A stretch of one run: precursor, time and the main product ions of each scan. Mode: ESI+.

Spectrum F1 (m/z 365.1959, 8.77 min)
- medium (10-40%): 255.1379 319.1919
- large (40-100%): 333.1697 347.1861 287.1641 171.1170 245.1173 269.1532 287.1286 329.1750 273.1482 145.1012 333.1318 133.1015

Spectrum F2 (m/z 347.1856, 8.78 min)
- medium (10-40%): 269.1538 287.1632 311.1648 283.1691 199.1120 171.1173 157.1014 315.1577 95.0855 241.1228 213.1274
- large (40-100%): 347.1852 301.1797 329.1748

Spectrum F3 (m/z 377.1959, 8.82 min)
- medium (10-40%): 345.1705 313.1797 285.1487 107.0858 341.1757 257.1165 145.1011 185.1330 317.1382 317.1751 281.1535
- large (40-100%): 377.1954 299.1642 359.1859

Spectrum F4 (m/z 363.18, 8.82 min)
- medium (10-40%): 285.1485 331.1534 257.1529 345.1694 299.1644 303.1584 317.1746 243.1385 145.1012 313.1439 173.0961 199.1124 345.2075
- large (40-100%): 363.1794

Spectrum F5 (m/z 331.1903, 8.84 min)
- medium (10-40%): 271.1695 211.1484 229.1235 197.1328 225.1643 133.1012 183.1158 171.1172 271.1335 243.1384
- large (40-100%): 331.1904 313.1797 285.1847 257.1538

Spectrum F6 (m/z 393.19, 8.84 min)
- large (40-100%): 375.1810 273.1493 361.1640 297.1494 315.1588 255.1390 343.1531 301.1435 269.1539 199.1128 283.1330 173.1327 107.0857 347.1864

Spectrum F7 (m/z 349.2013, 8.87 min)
- medium (10-40%): 175.1118 211.1486
- large (40-100%): 349.2007 257.1536 331.1906 285.1850 229.1232 313.1795 303.1944 219.1013 193.0864 171.1169 275.1642 271.1702

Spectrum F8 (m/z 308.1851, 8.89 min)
- small (0-10%): 201.1274 185.0596 231.1379 203.0696 217.0862 308.1837 159.0804
- medium (10-40%): 99.0805 161.0600 273.1479 151.0756 213.1272
- large (40-100%): 291.1588 193.0862

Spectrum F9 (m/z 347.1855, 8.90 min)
- medium (10-40%): 269.1535 287.1642 157.1015 255.1746 107.0858 241.1590 315.1588 311.1636 227.1065 209.1328
- large (40-100%): 347.1857 301.1797 329.1749 283.1694

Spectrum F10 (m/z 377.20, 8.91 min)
- medium (10-40%): 239.1429 317.1749 331.1909 211.1486 257.1174 345.1709 119.0857 107.0856 183.1176 171.1170
- large (40-100%): 377.1960 341.1749 299.1633 359.1841

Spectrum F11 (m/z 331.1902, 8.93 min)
- medium (10-40%): 269.1892 285.1844 203.0699 185.0965 225.1638 271.1699 267.1741 211.1125 225.1277
- large (40-100%): 331.1902 111.1170 313.1797 159.0808 109.1014

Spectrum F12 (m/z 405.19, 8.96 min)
- small (0-10%): 387.1774 95.0858 285.1476 271.1339 341.2134 253.1225 267.1385 313.1798
- medium (10-40%): 373.1651 327.1590 225.1271 387.2188 281.1541
- large (40-100%): 405.1920

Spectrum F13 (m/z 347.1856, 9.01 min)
- medium (10-40%): 301.1794 269.1536 287.1643 283.1687 315.1593 311.1626 197.1324 241.1593 241.1218 227.1066 227.1429 171.1166
- large (40-100%): 347.1855 329.1750

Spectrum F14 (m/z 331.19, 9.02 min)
- small (0-10%): 157.1014 183.1171 225.1640 211.1120 271.1690 171.1170 313.1431 271.1327
- medium (10-40%): 285.1843 313.1797 161.0964 285.1489 243.1745
- large (40-100%): 331.1898

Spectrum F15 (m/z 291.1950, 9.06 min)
- small (0-10%): 133.1012 211.1484 171.1171 231.1391 107.0857 161.1328
- medium (10-40%): 291.1952 231.1745 175.1120 229.1588 255.1744 203.1434 213.1640
- large (40-100%): 273.1848

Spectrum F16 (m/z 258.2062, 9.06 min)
- small (0-10%): 181.1588 81.0701 173.1328 95.0856 107.0857 121.1014 83.0857 97.1014 208.1694 93.0699 198.1854
- medium (10-40%): 163.1483 180.1748
- large (40-100%): 226.1805

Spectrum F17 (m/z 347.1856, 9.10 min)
- medium (10-40%): 283.1688 183.1172 159.1171 171.1168 185.0964 239.1794 199.1118 257.1905 329.1741 157.1012 187.1115
- large (40-100%): 347.1854 255.1743 301.1796

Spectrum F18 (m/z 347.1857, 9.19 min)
- medium (10-40%): 329.1751 269.1536 301.1794 283.1695 287.1643 227.1432 185.1331 315.1591 119.0860 311.1641 241.1589 159.1168 255.1389
- large (40-100%): 347.1848

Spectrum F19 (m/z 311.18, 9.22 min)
- small (0-10%): 153.0548 293.1746 191.1068 111.0442 181.0495 181.1222 219.1015 125.0600
- medium (10-40%): 255.1227
- large (40-100%): 209.1174 237.1123

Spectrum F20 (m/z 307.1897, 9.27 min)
- small (0-10%): 123.1169 243.1738 133.1013 187.1123 173.1326 159.1171 167.0706 249.1479 121.1013
- medium (10-40%): 289.1792 231.1378 261.1849 271.1690
- large (40-100%): 307.1900

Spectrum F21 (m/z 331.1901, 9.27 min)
- medium (10-40%): 271.1693 271.1333 183.1177 211.1121 295.1686 171.1174 157.1014 197.1333 225.1280 313.1432 119.0857
- large (40-100%): 331.1894 313.1797 285.1849

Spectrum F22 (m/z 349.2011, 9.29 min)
- medium (10-40%): 275.1640 187.1120 219.1021 159.1169 243.1383
- large (40-100%): 349.2007 257.1539 331.1906 303.1951 285.1848 229.1219 313.1786 119.0857 211.1476

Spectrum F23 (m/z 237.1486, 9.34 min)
- small (0-10%): 137.0597 155.0704 83.0857 121.1014 109.0649 219.1384 95.0857 131.0341 173.1330 81.0701
- medium (10-40%): 237.1485 125.1326 85.0287
- large (40-100%): 113.0234

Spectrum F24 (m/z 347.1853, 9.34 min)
- medium (10-40%): 329.1749 269.1535 287.1643 315.1584 119.0857 301.1799 209.1327 185.1332 283.1699 255.1381 171.1173 183.1179 241.1219
- large (40-100%): 347.1847

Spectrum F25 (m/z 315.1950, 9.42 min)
- small (0-10%): 251.1790 297.1483 159.1170 269.1898 119.0855 269.1530 255.1377 171.1170 209.1323 133.1010 227.1431 201.1276
- medium (10-40%): 297.1839
- large (40-100%): 315.1949

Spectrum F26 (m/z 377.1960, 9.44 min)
- medium (10-40%): 299.1643 359.1853 317.1744 257.1527 197.1322 107.0857 345.1686 285.1487 341.1741 239.1434 133.1013 271.1701 313.1795
- large (40-100%): 377.1950

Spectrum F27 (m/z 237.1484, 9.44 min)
- medium (10-40%): 133.1012 121.1012 191.1431 149.1327 113.0235 201.1270 99.0443 107.0855 119.0855 85.0648
- large (40-100%): 237.1484 173.1327 219.1382 177.1275

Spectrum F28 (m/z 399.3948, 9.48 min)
- small (0-10%): 101.0599 364.3589 267.1377 133.1009 147.0649 95.0856 229.1229 197.0966
- medium (10-40%): 117.1389 129.0547 111.0442
- large (40-100%): 381.3846 100.1122 399.3952

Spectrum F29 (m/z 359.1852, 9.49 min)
- small (0-10%): 299.1637 239.1431 341.1743 313.1803 341.2116 253.1592 267.1375 327.1591 313.2155 225.1281 95.0857 171.1177
- medium (10-40%): 281.1530
- large (40-100%): 359.1840

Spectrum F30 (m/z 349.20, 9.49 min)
- small (0-10%): 303.1958 313.1794 107.0858 171.1172 299.1634 121.1014
- medium (10-40%): 149.0962 331.1908 285.1851 243.1389 229.1238 289.1433 271.1690
- large (40-100%): 349.1996

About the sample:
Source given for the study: environmental samples
Instrument: Q Exactive
Sample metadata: material: seawater dissolved organic matter; method: C18 reverse phase, positive ESI, Q Exactive; extract: PPL solid-phase extraction, methanol elution; latitude and longitude as deposited: 34.85 N, 121.47 W
Title: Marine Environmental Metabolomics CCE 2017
